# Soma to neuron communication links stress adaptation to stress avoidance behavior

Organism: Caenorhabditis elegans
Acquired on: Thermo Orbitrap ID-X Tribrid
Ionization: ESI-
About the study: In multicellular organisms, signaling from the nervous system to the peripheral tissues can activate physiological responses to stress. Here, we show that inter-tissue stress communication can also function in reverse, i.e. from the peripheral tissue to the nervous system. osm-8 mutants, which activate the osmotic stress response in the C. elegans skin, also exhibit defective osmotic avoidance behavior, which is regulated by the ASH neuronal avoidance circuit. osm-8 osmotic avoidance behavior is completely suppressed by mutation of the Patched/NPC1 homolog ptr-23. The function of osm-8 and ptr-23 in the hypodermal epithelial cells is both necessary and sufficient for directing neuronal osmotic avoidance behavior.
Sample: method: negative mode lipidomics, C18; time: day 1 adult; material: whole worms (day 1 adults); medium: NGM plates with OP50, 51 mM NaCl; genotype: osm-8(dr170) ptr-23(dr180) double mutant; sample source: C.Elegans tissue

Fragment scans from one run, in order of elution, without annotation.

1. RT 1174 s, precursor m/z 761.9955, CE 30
* 152.9955 0.32
* 277.2195 0.07
* 279.2332 0.54
* 280.2367 0.12
* 281.2488 0.27
* 303.2326 0.59
* 304.2370 0.13
* 305.2489 1.00
* 306.2532 0.19
* 441.2413 0.07
* 456.9113 0.06
* 570.7836 0.06
* 662.9542 0.05
* 701.5305 0.05
* 725.6925 0.17

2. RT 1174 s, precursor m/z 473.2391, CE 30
* 59.0139 1.00
* 59.9619 0.27
* 87.0086 0.39
* 179.9831 0.37
* 391.6794 0.32

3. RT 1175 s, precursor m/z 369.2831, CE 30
* 59.0138 0.44
* 83.9185 0.14
* 99.0092 0.34
* 257.2214 0.13
* 263.3264 0.15
* 369.2852 1.00

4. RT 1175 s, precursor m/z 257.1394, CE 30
* 87.0087 0.51
* 153.0911 0.36
* 199.1075 0.35
* 257.1412 1.00

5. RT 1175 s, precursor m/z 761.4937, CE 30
* 94.0134 0.05
* 120.8485 0.05
* 152.9961 0.22
* 277.2189 0.06
* 279.2329 0.38
* 281.2494 0.18
* 303.2327 0.50
* 304.2356 0.08
* 305.2485 1.00
* 306.2535 0.15
* 441.2377 0.09

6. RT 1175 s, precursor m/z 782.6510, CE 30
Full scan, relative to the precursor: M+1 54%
* 126.8969 0.17
* 196.3942 0.18
* 247.5298 0.15
* 324.2544 1.00

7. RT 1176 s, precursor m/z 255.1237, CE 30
* 173.0447 0.94
* 255.1239 1.00

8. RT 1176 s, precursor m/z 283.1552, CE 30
* 283.1986 0.01
* 283.2642 1.00

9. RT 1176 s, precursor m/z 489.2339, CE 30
* 59.0138 1.00
* 87.0092 0.47
* 113.0605 0.52
* 143.0724 0.42
* 155.0716 0.37
* 228.8011 0.42
* 301.1102 0.45
* 322.9525 0.40

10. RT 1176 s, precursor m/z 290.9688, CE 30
* 59.0137 0.23
* 60.0776 0.07
* 61.9882 1.00
* 174.8733 0.07

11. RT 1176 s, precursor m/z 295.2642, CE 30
* 59.0140 0.11
* 75.8820 0.11
* 124.9729 0.12
* 171.8289 0.12
* 295.2650 1.00

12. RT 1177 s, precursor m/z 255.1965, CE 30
* 173.0458 0.09
* 255.1987 1.00

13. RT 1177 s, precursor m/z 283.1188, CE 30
* 282.2533 0.02
* 283.1973 0.01
* 283.2643 1.00

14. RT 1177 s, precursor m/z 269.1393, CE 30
* 87.0082 1.00

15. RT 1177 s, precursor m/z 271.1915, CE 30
* 56.0113 0.47
* 59.0136 0.52
* 72.9795 0.47
* 87.0090 0.72
* 183.1031 0.49
* 227.1297 0.50
* 271.1924 1.00

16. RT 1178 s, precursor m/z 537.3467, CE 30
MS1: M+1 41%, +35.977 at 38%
* 59.0140 1.00
* 61.9885 0.45
* 97.9009 0.29
* 129.0379 0.31
* 477.3273 0.88

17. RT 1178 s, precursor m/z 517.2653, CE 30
* 58.5676 0.39
* 59.0140 1.00
* 78.2948 0.35
* 106.3143 0.35
* 107.5931 0.37
* 130.6183 0.42
* 388.8043 0.38

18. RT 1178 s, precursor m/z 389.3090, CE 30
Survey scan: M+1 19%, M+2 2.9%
* 59.0139 1.00

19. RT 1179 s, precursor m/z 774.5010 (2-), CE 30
* 152.9959 0.12
* 303.2331 0.35
* 304.2366 0.07
* 305.2033 0.03
* 305.2487 1.00
* 306.2516 0.18
* 441.2440 0.09
* 715.5939 0.04

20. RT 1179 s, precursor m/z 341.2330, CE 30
* 51.0428 0.24
* 59.0138 0.37
* 99.0377 0.30
* 99.8720 0.22
* 112.9857 1.00
* 151.8418 0.22
* 183.8841 0.23
* 220.8318 0.25
* 319.0729 0.23

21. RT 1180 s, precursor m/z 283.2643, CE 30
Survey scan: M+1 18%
* 201.0249 0.01
* 283.2643 1.00

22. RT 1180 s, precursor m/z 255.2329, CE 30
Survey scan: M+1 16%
* 255.1985 0.06
* 255.2327 1.00
* 255.2588 0.02

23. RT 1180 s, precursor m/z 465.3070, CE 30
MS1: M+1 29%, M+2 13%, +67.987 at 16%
* 59.0138 1.00
* 61.9884 0.09
* 153.1123 0.05
* 405.2891 0.34

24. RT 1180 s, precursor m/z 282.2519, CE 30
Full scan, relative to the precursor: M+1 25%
* 52.9900 0.06
* 72.0580 0.05
* 271.8233 0.06
* 276.9864 0.05
* 282.2522 1.00

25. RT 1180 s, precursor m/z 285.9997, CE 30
* 57.9381 0.16
* 59.0139 1.00

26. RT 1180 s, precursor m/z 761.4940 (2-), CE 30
* 157.6265 0.14
* 277.2167 0.22
* 279.2335 0.49
* 281.2471 0.24
* 288.2832 0.15
* 303.2338 0.63
* 305.2495 1.00
* 306.2504 0.21
* 321.0790 0.15
* 441.2425 0.20
* 443.7458 0.16
* 529.9701 0.15

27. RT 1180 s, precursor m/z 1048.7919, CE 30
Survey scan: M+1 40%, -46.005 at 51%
* 204.8018 0.22
* 281.2490 1.00
* 631.3218 0.21
* 966.7893 0.47

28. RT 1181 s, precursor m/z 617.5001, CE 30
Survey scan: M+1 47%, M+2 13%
* 85.6258 0.73
* 87.0092 0.88
* 89.3804 0.77
* 93.1792 0.67
* 98.0123 0.65
* 108.3055 0.66
* 117.4392 0.81
* 121.7936 1.00
* 141.6406 0.75
* 146.5084 0.66
* 174.7152 0.77
* 242.0531 0.81

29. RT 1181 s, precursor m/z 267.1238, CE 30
* 78.2588 0.84
* 78.5068 1.00
* 124.6851 0.91
* 130.1123 0.88
* 218.6287 0.92

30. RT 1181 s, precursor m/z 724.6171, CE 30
* 377.3788 0.05
* 395.3901 0.03
* 397.3680 0.07
* 420.4204 0.19
* 436.4176 0.05
* 440.4138 0.04
* 452.4146 0.04
* 616.6437 0.06
* 632.6343 0.08
* 664.6619 1.00
* 665.6622 0.10

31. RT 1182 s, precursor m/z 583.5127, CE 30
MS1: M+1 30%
* 71.5446 1.00
* 96.6852 0.93
* 108.3485 0.91

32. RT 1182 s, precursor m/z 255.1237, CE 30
* 173.0449 0.73
* 255.1238 1.00

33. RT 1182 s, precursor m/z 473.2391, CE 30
* 59.0137 1.00
* 70.9691 0.20
* 75.8889 0.20
* 87.0088 0.20

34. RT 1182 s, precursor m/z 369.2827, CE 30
* 53.0666 0.14
* 59.0139 0.46
* 99.0090 0.26
* 145.8987 0.15
* 278.9067 0.12
* 288.8203 0.13
* 369.2835 1.00

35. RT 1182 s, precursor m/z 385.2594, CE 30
* 59.0138 0.59
* 91.0222 0.26
* 178.1882 0.32
* 369.2836 1.00

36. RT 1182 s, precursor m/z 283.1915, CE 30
* 283.1988 0.01
* 283.2643 1.00
* 283.3467 0.01

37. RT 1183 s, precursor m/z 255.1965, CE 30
* 173.0472 0.08
* 255.1985 1.00

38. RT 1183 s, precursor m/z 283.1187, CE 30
* 282.2515 0.01
* 283.1978 0.01
* 283.2642 1.00

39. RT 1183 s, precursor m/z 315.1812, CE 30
* 59.0138 1.00
* 87.0087 0.24
* 175.7863 0.17
* 228.1980 0.15
* 315.1832 0.32

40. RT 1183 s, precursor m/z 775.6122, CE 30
* 152.9962 0.17
* 186.9279 0.07
* 238.9869 0.07
* 303.2339 0.30
* 305.2483 1.00
* 306.2532 0.45
* 494.0060 0.08
* 715.5917 0.88
* 716.6034 0.21

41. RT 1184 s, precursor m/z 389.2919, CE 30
* 59.0138 1.00

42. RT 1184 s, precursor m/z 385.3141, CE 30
* 59.0138 0.97
* 59.9454 0.39
* 67.9881 0.39
* 216.2682 0.39
* 279.1703 0.36
* 369.2826 1.00

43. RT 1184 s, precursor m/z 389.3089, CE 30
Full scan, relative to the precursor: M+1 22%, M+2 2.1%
* 59.0139 1.00

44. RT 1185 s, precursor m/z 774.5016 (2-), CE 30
* 152.9967 0.17
* 303.2334 0.35
* 304.2377 0.08
* 305.2044 0.03
* 305.2484 1.00
* 306.2541 0.14
* 387.4857 0.05
* 441.2403 0.08
* 474.9326 0.05
* 669.2487 0.05
* 715.5933 0.43

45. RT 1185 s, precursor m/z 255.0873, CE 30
* 255.1628 0.01
* 255.1988 0.06
* 255.2327 1.00
* 255.2691 0.01

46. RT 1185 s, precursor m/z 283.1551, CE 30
* 283.1559 0.01
* 283.1984 0.01
* 283.2642 1.00

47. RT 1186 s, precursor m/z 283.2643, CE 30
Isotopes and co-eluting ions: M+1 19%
* 283.1979 0.01
* 283.2643 1.00
* 283.3467 0.01

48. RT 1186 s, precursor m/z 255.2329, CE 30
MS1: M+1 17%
* 173.0459 0.01
* 255.2328 1.00

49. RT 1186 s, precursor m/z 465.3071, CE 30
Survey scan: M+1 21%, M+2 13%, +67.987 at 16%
* 59.0138 1.00
* 111.1191 0.05
* 304.1849 0.05
* 405.2837 0.31
* 423.4341 0.06

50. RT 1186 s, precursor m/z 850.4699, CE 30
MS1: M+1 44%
* 206.7734 0.73
* 375.2747 0.71
* 380.9226 0.74
* 449.3494 1.00

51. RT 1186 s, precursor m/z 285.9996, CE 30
* 59.0138 1.00
* 64.7164 0.15
* 71.2540 0.15
* 133.5220 0.14
* 217.3461 0.16

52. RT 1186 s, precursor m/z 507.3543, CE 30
* 59.0139 1.00
* 61.9882 0.35
* 88.9407 0.26
* 126.9176 0.29

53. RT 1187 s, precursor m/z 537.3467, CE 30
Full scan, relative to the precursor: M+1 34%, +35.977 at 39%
* 59.0138 1.00
* 61.9885 0.37
* 76.0732 0.36
* 477.3288 0.92

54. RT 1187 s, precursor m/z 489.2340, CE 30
* 59.0138 0.98
* 61.9879 0.88
* 112.9856 0.97
* 300.7907 1.00
* 393.2448 0.92

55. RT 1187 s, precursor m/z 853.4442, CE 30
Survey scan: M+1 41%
* 101.9345 0.19
* 171.0547 0.18
* 227.2286 0.21
* 253.2168 0.24
* 275.8954 0.21
* 281.2484 0.39
* 301.2179 0.22
* 353.4103 0.19
* 465.2539 1.00
* 793.5591 0.33

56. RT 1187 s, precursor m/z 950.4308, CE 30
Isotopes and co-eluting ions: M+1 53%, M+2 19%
* 100.9335 1.00
* 149.9905 0.07
* 158.9754 0.43
* 213.7599 0.07
* 283.2639 0.12

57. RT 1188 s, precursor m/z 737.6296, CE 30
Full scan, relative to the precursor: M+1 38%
* 91.6894 0.29
* 92.0847 0.27
* 119.3312 0.27
* 677.6605 1.00

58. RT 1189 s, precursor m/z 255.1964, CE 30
* 173.0461 0.13
* 255.1992 1.00

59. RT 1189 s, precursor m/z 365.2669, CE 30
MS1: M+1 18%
* 59.0138 0.14
* 283.2639 1.00
* 324.9386 0.11
* 365.2690 0.22

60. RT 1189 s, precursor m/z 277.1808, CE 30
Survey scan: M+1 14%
* 59.0140 0.30
* 76.1028 0.14
* 201.0204 0.14
* 277.1827 1.00

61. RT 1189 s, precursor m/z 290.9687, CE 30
* 59.0138 0.10
* 61.9883 1.00
* 101.0862 0.06
* 127.0005 0.07

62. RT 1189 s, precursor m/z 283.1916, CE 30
* 283.1985 0.01
* 283.2642 1.00

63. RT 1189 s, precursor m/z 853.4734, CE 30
* 100.9339 1.00
* 152.8087 0.83
* 329.1368 0.82

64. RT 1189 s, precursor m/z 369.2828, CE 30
* 59.0139 0.28
* 87.0086 0.18
* 99.0089 0.20
* 101.0223 0.13
* 369.2832 1.00

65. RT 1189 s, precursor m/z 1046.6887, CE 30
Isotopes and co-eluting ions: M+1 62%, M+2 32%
* 255.2323 1.00
* 295.2663 0.24
* 305.2489 0.25
* 682.5538 0.12

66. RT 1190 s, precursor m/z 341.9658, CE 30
* 59.0136 0.16
* 68.9956 0.22
* 100.9868 0.15
* 112.9857 1.00

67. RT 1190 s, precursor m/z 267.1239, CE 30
* 81.2694 0.91
* 127.2246 1.00
* 163.7637 0.88

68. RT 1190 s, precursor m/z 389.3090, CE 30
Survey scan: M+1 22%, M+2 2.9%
* 59.0139 1.00

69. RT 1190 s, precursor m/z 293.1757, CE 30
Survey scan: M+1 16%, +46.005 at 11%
* 61.9884 0.26
* 193.1598 1.00
* 221.1568 0.19
* 249.1858 0.75
* 293.1781 0.77

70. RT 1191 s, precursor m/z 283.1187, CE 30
* 282.2532 0.02
* 283.1985 0.01
* 283.2642 1.00

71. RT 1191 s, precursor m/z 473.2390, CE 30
* 57.9224 0.23
* 59.0139 1.00
* 76.9492 0.21
* 252.0312 0.23
* 286.3503 0.21

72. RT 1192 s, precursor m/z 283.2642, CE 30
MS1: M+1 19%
* 283.1981 0.01
* 283.2643 1.00
* 283.3470 0.01

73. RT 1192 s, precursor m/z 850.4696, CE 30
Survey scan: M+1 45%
* 163.7743 0.78
* 267.1142 0.87
* 762.3374 1.00

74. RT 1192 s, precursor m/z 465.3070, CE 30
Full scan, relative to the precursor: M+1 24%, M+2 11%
* 59.0138 1.00
* 61.9883 0.07
* 405.2865 0.44
